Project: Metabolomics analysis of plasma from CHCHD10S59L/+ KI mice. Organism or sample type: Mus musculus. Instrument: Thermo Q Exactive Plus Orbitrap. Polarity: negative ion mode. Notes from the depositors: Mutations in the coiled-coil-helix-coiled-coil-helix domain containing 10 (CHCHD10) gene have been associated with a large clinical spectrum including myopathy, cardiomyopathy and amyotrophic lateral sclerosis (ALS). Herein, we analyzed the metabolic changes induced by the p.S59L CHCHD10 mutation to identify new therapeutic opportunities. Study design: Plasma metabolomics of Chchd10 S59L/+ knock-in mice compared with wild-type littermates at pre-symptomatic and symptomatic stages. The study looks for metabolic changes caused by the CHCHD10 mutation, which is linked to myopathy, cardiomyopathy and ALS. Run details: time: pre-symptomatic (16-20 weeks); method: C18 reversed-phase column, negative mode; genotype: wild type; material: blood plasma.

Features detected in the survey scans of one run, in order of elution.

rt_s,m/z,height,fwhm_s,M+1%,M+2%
59,315.042,6.8e5,4,-,-
59,179.841,6.0e5,8,-,-
59,175.839,3.6e5,5,-,-
59,177.844,6.1e5,4,-,-
59,154.898,3.2e5,4,-,-
59,299.731,3.0e5,5,-,-
59,202.802,3.0e5,3,-,-
59,162.834,1.9e5,3,-,-
59,346.090,1.6e5,5,-,-
59,82.971,1.6e5,5,-,-
59,173.842,3.4e5,5,-,-
59,251.787,2.3e5,3,-,-
59,283.055,6.5e5,3,-,-
59,351.959,2.9e5,2,-,-
59,247.750,2.4e5,3,-,-
59,159.844,1.7e5,3,-,-
59,213.802,1.5e5,5,-,-
60,122.893,1.0e6,4,-,-
60,207.811,9.8e5,4,-,-
60,176.836,7.1e5,6,-,-
60,211.805,7.1e5,4,-,-
60,285.708,7.0e5,3,-,-
60,299.029,6.1e5,3,-,-
60,297.734,5.0e5,4,-,-
60,295.737,4.8e5,4,-,-
60,166.835,4.4e5,8,-,-
60,203.844,3.3e5,3,-,-
60,168.831,2.3e5,7,-,-
60,197.735,2.2e5,3,-,-
60,211.831,1.6e5,7,-,-
60,349.961,6.3e5,3,-,-
60,287.706,5.9e5,2,-,-
60,127.869,3.2e5,3,-,-
60,166.835,3.0e5,3,-,-
60,152.871,2.5e5,3,-,-
60,245.043,2.3e5,3,-,-
60,159.859,5.7e5,8,-,-
60,217.865,5.6e5,3,-,-
60,237.765,4.0e5,3,-,-
60,187.873,2.1e5,5,-,-
60,242.758,2.1e5,4,-,-
60,170.847,1.7e5,4,-,-
61,124.006,1.0e6,2,-,-
61,215.868,7.8e5,8,-,-
61,283.710,3.7e5,3,-,-
61,289.703,2.7e5,3,-,-
61,146.866,2.4e5,5,-,-
61,151.017,2.1e5,3,-,-
61,173.056,3.4e5,4,-,-
61,257.879,2.9e5,2,-,-
61,259.876,2.2e5,2,-,-
61,411.043,4.9e5,2,-,-
61,427.017,3.8e5,1,-,-
61,351.022,3.7e5,1,-,-
61,417.928,3.4e5,1,-,-
61,401.954,2.7e5,1,-,-
61,152.995,4.1e5,4,-,-
62,247.057,2.7e5,2,-,-
62,379.972,1.1e6,4,-,-
62,138.889,1.0e6,3,-,-
62,144.922,8.8e5,3,-,-
62,118.997,6.4e5,2,-,-
62,348.999,5.7e5,9,-,-
62,138.970,5.0e5,2,-,-
62,237.025,3.0e5,2,-,-
62,118.898,3.0e5,2,-,-
62,193.023,2.1e5,1,-,-
62,88.038,1.0e6,2,-,-
62,122.975,9.8e5,7,-,-
62,290.947,7.3e5,2,-,-
62,129.018,4.5e5,5,-,-
62,643.113,3.2e5,2,-,-
62,163.024,2.8e5,3,-,-
63,72.992,5.9e5,6,-,-
63,147.029,4.4e5,3,-,-
63,100.925,3.6e5,2,-,-
63,86.022,3.6e5,6,-,-
63,175.072,3.4e5,2,-,-
63,290.691,4.7e5,6,-,-
63,87.030,2.9e5,2,-,-
64,426.986,5.0e5,4,-,-
64,674.042,7.4e5,10,-,-
64,658.069,8.0e5,11,-,-
65,111.008,8.9e5,5,-,-
66,145.097,3.9e5,3,-,-
66,86.023,4.7e5,6,-,-
66,140.985,4.5e5,3,-,-
67,300.006,8.8e5,7,-,-
67,285.989,6.0e5,1,-,-
67,262.077,4.1e5,4,-,-
67,114.933,2.8e5,2,-,-
67,644.089,5.3e5,3,-,-
68,174.040,4.5e5,7,-,-
68,229.048,3.9e5,2,-,-
68,138.970,3.2e5,2,-,-
68,88.987,2.9e5,2,-,-
68,113.925,5.6e5,10,-,-
68,252.019,3.0e5,2,-,-
68,153.997,3.0e5,2,-,-
69,690.001,6.3e5,6,-,-
69,393.013,9.4e5,7,-,-
69,579.084,4.1e5,5,-,-
69,161.008,6.0e5,9,-,-
69,291.477,4.8e5,3,-,-
69,94.980,2.5e5,2,-,-
69,203.067,2.7e5,2,-,-
70,104.927,6.6e5,10,-,-
70,351.998,4.3e5,6,-,-
70,418.963,3.9e5,4,-,-
70,163.024,5.9e5,5,-,-
70,291.223,7.3e5,8,-,-
70,445.097,7.0e5,7,-,-
70,239.077,6.9e5,5,-,-
70,285.074,6.4e5,3,-,-
70,177.040,4.0e5,5,-,-
71,116.034,9.3e5,4,-,-
71,110.974,8.1e5,2,-,-
71,661.098,3.8e5,3,-,-
71,290.692,4.4e5,1,-,-
71,190.035,8.4e5,5,-,-
71,86.023,5.8e5,7,-,-
71,291.731,5.2e5,13,-,-
71,292.218,3.8e5,2,-,-
71,111.019,6.0e5,6,-,-
72,274.077,8.4e5,10,-,-
72,207.051,4.6e5,11,-,-
72,58.003,4.2e5,13,-,-
72,87.030,3.4e5,2,-,-
72,131.034,4.4e5,4,-,-
72,105.018,3.3e5,1,-,-
73,110.975,1.1e6,8,-,-
73,87.031,4.3e5,2,-,-
73,300.006,7.6e5,20,-,-
73,291.477,5.6e5,8,-,-
73,586.182,5.0e5,20,-,-
73,60.595,3.3e5,1,-,-
74,248.097,6.9e5,18,-,-
74,348.999,4.8e5,3,-,-
74,114.054,3.8e5,5,-,-
74,132.029,3.1e5,3,-,-
74,72.896,3.1e5,13,-,-
74,273.066,7.4e5,3,-,-
74,188.949,6.0e5,6,-,-
75,59.012,5.3e5,14,-,-
75,58.004,4.7e5,17,-,-
75,445.581,4.6e5,3,-,-
75,640.098,6.7e5,7,-,-
75,143.082,5.0e5,19,-,-
75,290.691,4.9e5,4,-,-
75,59.011,4.6e5,19,-,-
75,187.072,9.7e5,7,-,-
75,186.045,5.7e5,5,-,-
75,87.030,3.5e5,1,-,-
76,71.012,6.8e5,7,-,-
76,119.034,9.6e5,1,-,-
76,459.067,6.0e5,12,-,-
76,72.992,5.6e5,1,-,-
76,418.964,4.4e5,2,-,-
77,285.074,5.9e5,3,-,-
77,165.040,4.7e5,5,-,-
77,86.022,4.5e5,3,-,-
77,114.054,3.3e5,3,-,-
78,644.090,8.8e5,9,-,-
78,259.058,2.7e5,3,-,-
78,132.029,3.8e5,8,-,-
79,335.049,6.1e5,2,-,-
79,622.133,6.1e5,2,-,-
79,579.084,4.7e5,11,-,-
79,290.692,3.6e5,7,-,-
79,341.003,4.6e5,2,-,-
79,168.024,4.5e5,4,-,-
79,370.007,4.1e5,3,-,-
79,86.023,3.9e5,3,-,-
79,307.079,5.6e5,10,-,-
80,606.160,8.3e5,2,-,-
80,117.918,3.7e5,19,-,-
80,88.987,5.3e5,6,-,-
80,415.964,2.8e5,6,-,-
80,226.976,2.4e5,3,-,-
81,174.040,8.3e5,7,-,-
81,646.090,5.0e5,14,-,-
81,674.043,3.5e5,1,-,-
82,103.919,1.0e6,24,-,-
82,373.009,4.5e5,11,-,-
82,72.992,3.7e5,4,-,-
82,635.094,3.3e5,8,-,-
82,114.054,1.7e5,3,-,-
82,145.050,3.0e5,2,-,-
82,157.061,2.2e5,3,-,-
83,129.018,9.6e5,9,-,-
83,393.014,7.6e5,7,-,-
83,58.004,2.5e5,6,-,-
83,632.092,4.7e5,8,-,-
83,88.039,4.8e5,3,-,-
83,391.057,3.7e5,9,-,-
83,416.963,3.4e5,7,-,-
83,608.092,2.4e5,4,-,-
84,112.011,8.6e5,7,-,-
84,627.092,7.9e5,14,31,-
84,483.111,4.0e5,6,-,-
84,226.976,2.1e5,3,-,-
84,315.042,8.9e5,11,-,-
84,662.100,3.8e5,9,-,-
84,647.086,8.0e5,12,54,-
84,85.028,4.5e5,5,-,-
84,58.302,2.6e5,7,-,-
84,93.381,1.8e5,6,-,-
84,341.002,3.3e5,4,-,-
84,67.274,1.8e5,8,-,-
85,291.213,6.7e5,7,-,-
85,418.964,4.1e5,6,-,-
85,305.099,2.5e5,2,-,-
85,133.050,2.2e5,6,-,-
85,217.016,2.2e5,7,-,-
85,639.150,9.2e5,6,27,-
85,607.133,2.5e5,6,-,-
85,247.057,1.8e5,4,-,-
86,691.059,7.5e5,5,-,-
86,184.954,6.0e5,8,-,-
86,88.039,3.3e5,3,-,-
86,194.027,1.8e5,4,-,-
86,86.023,1.5e5,2,-,-
87,691.003,2.5e5,10,-,-
87,91.027,2.4e5,3,-,-
87,344.164,1.8e5,2,-,-
87,687.003,4.2e5,9,-,-
87,351.057,2.0e5,5,-,-
87,181.069,3.4e5,4,-,-
88,290.955,4.0e5,4,-,-
88,538.084,2.5e5,4,-,-
88,692.062,2.5e5,5,-,-
88,505.093,2.1e5,5,-,-
88,685.004,2.0e5,5,-,-
88,447.959,3.5e5,5,-,-
88,418.964,2.7e5,5,-,-
88,458.110,7.2e5,7,-,-
88,113.925,6.6e5,20,-,-
88,345.964,5.7e5,7,-,-
88,145.036,2.3e5,5,-,-
88,187.097,1.6e5,2,-,-
88,347.060,5.0e5,6,-,-
88,333.004,3.2e5,5,-,-
88,61.987,3.0e5,9,-,-
88,289.938,2.5e5,7,-,-
88,145.923,2.3e5,8,-,-
89,329.040,7.6e5,11,-,-
89,157.900,5.2e5,8,-,-
89,412.965,1.7e5,5,-,-
89,137.891,2.8e5,9,-,-
89,642.094,1.6e5,1,-,-
89,692.006,2.6e5,10,-,-
90,291.214,2.2e5,5,-,-
90,99.924,8.9e5,5,-,-
90,649.085,6.5e5,6,-,-
90,135.894,6.0e5,9,-,-
90,699.003,2.0e5,8,-,-
90,314.070,1.9e5,10,-,-
90,190.035,1.8e5,12,-,-
90,231.062,3.5e5,8,-,-
90,145.061,1.9e5,7,-,-
90,171.077,1.6e5,3,-,-
91,379.972,2.1e5,6,-,-
91,118.932,1.8e5,15,-,-
91,234.081,4.3e5,16,-,-
91,357.997,4.2e5,6,-,-
91,88.039,1.6e5,1,-,-
91,99.924,8.0e5,1,-,-
91,132.899,3.2e5,17,-,-
91,331.996,2.9e5,37,-,-
91,699.998,2.8e5,7,-,-
91,411.033,2.3e5,12,-,-
91,98.955,7.5e5,9,-,-
91,351.998,5.8e5,30,-,-
91,186.113,3.1e5,5,-,-
91,231.015,2.0e5,6,-,-
91,187.097,1.6e5,1,-,-
92,203.067,3.2e5,16,-,-
92,225.062,1.9e5,40,-,-
92,68.994,9.2e5,16,-,-
92,101.023,8.8e5,19,-,-
92,698.001,5.4e5,7,-,-
92,145.013,8.0e5,4,-,-
92,411.983,2.6e5,8,-,-
92,173.056,1.7e5,19,-,-
92,116.034,5.1e5,8,-,-
92,701.997,2.4e5,4,-,-
92,441.963,2.1e5,15,-,-
92,78.971,1.9e5,14,-,-
92,244.940,1.7e5,6,-,-
92,374.979,1.5e5,3,-,-
93,310.097,2.9e5,4,-,-
93,114.933,7.4e5,10,-,-
93,329.031,3.9e5,10,-,-
93,193.839,2.3e5,5,-,-
93,714.009,2.3e5,10,-,-
93,117.018,2.0e5,9,-,-
93,99.924,8.6e5,2,-,-
93,443.921,6.6e5,15,-,-
94,145.013,9.0e5,5,7,-
94,216.070,3.7e5,13,-,-
94,199.072,2.9e5,6,-,-
94,217.046,2.2e5,13,-,-
94,175.072,5.4e5,39,-,-
94,283.995,1.9e5,23,-,-
94,157.061,3.9e5,17,-,-
94,174.828,2.7e5,2,-,-
94,191.842,1.8e5,6,-,-
94,255.060,1.6e5,10,-,-
94,216.854,2.5e5,10,-,-
94,546.012,1.6e5,5,-,-
94,164.002,1.5e5,8,-,-
95,118.926,4.5e5,12,-,-
95,288.121,3.1e5,5,-,-
95,286.993,2.4e5,37,-,-
95,196.885,3.8e5,5,-,-
95,174.828,3.3e5,4,-,-
95,114.933,7.5e5,1,-,-
95,323.029,4.8e5,12,-,-
95,71.012,4.6e5,9,-,-
95,214.929,1.6e5,4,-,-
96,229.047,8.1e5,8,-,-
96,99.924,7.2e5,1,-,-
96,460.923,7.1e5,8,-,-
96,113.023,3.2e5,90,-,-
96,78.958,2.5e5,13,-,-
96,227.960,6.4e5,6,-,-
96,196.028,2.3e5,9,-,-
96,207.836,2.1e5,6,-,-
97,288.878,5.1e5,3,-,-
97,292.872,1.8e5,3,-,-
97,205.839,1.6e5,8,-,-
97,290.875,4.7e5,3,-,-
97,151.025,2.6e5,5,-,-
97,272.958,1.7e5,4,-,-
97,114.933,8.0e5,18,-,-
98,331.046,2.4e5,17,-,-
98,129.038,6.2e5,5,-,-
98,351.016,1.9e5,24,-,-
98,118.926,4.5e5,5,-,-
98,259.963,2.3e5,6,-,-
99,130.086,7.4e5,5,8,-
99,354.013,2.4e5,24,-,-
99,298.974,2.1e5,3,-,-
99,214.950,2.1e5,3,-,-
99,352.015,1.7e5,23,-,-
99,210.019,4.2e5,10,-,-
99,217.944,3.7e5,4,21,-
99,275.010,3.1e5,6,-,-
99,124.006,3.1e5,14,-,-
99,253.910,2.0e5,5,-,-
99,337.003,2.0e5,4,-,-
99,331.072,1.0e6,5,14,6
99,257.028,7.2e5,4,10,-
99,220.003,6.2e5,15,-,-
99,323.935,1.9e5,4,-,-
99,257.948,1.6e5,6,-,-
99,251.913,5.0e5,5,-,-
99,484.004,3.1e5,5,-,-
99,235.919,2.8e5,5,-,-
99,412.062,2.3e5,3,-,-
99,252.943,1.7e5,4,-,-
99,321.967,1.7e5,22,-,-
99,199.941,1.6e5,6,-,-
100,301.026,4.6e5,3,-,-
100,273.003,3.5e5,3,-,-
100,200.971,2.7e5,6,-,-
100,646.028,1.7e5,4,30,-
100,255.985,1.6e5,7,-,-
100,371.001,5.3e5,26,-,-
100,347.031,4.2e5,4,18,-
100,432.121,2.6e5,3,22,-
100,358.011,1.7e5,9,-,-
100,370.008,1.1e6,32,-,-
100,367.011,9.0e5,29,-,-
100,381.006,2.4e5,23,21,-
100,326.972,2.1e5,6,-,-
100,256.106,1.7e5,4,-,-
100,304.034,1.5e5,4,-,-
101,267.899,4.5e5,6,-,-
101,236.969,3.2e5,5,-,-
101,554.124,1.7e5,6,-,-
101,185.006,1.5e5,5,-,-
101,153.868,3.7e5,10,-,-
101,68.994,8.7e5,12,-,-
101,99.925,5.9e5,6,-,-
101,119.034,5.4e5,5,-,-
101,243.881,5.8e5,6,-,-
101,233.947,5.7e5,8,-,-
101,155.865,2.6e5,8,-,-
101,175.024,2.3e5,5,-,-
101,287.867,1.8e5,4,-,-
102,160.061,2.0e5,5,-,-
102,356.007,2.6e5,18,-,-
102,157.061,2.7e5,16,-,-
103,368.010,8.2e5,30,-,-
103,185.056,5.9e5,7,9,-
103,383.957,2.1e5,36,-,-
103,277.771,1.5e5,12,-,-
104,118.926,3.7e5,1,-,-
105,279.768,1.5e5,11,-,-
